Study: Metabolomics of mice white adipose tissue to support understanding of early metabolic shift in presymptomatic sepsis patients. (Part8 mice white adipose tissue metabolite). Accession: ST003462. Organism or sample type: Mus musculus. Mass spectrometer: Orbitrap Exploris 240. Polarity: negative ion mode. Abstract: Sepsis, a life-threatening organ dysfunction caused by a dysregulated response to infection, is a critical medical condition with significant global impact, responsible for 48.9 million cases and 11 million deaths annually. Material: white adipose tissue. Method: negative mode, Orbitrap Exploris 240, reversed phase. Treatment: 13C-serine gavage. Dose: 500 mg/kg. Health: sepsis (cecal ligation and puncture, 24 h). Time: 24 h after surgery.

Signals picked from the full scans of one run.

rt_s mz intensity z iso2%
183 461.795 4.0e4 1 -
183 599.718 3.3e4 - -
183 212.882 3.1e4 - -
188 611.718 4.4e4 - -
189 496.790 5.5e4 - -
192 265.890 1.0e5 - -
192 119.907 4.3e4 - -
193 102.934 8.0e4 - -
194 244.884 2.9e4 - -
197 104.929 3.8e4 - -
198 133.907 1.0e5 - -
198 352.853 7.1e4 - -
198 463.794 5.4e4 - -
198 216.870 3.7e4 - -
198 248.904 8.4e4 - -
200 242.078 1.3e5 1 -
200 137.036 3.5e4 - -
200 366.943 2.8e4 - -
203 654.720 3.4e4 - -
203 173.987 3.7e4 - -
206 656.715 1.1e5 - -
206 161.926 4.2e4 - -
206 455.787 3.7e4 - -
207 123.902 1.5e5 - -
207 303.913 8.2e4 - -
207 500.785 4.7e4 - -
208 484.790 3.7e4 - -
209 657.717 3.6e4 - -
211 554.720 3.1e4 - -
212 223.902 1.4e5 - -
212 216.872 3.4e4 - -
217 133.907 1.1e5 - -
217 119.908 9.1e4 - -
217 101.934 5.1e4 - -
217 309.856 5.1e4 - -
217 163.897 4.1e4 - -
217 115.921 4.0e4 - -
217 117.929 3.5e4 - -
217 134.895 3.0e4 - -
218 102.933 7.6e4 - -
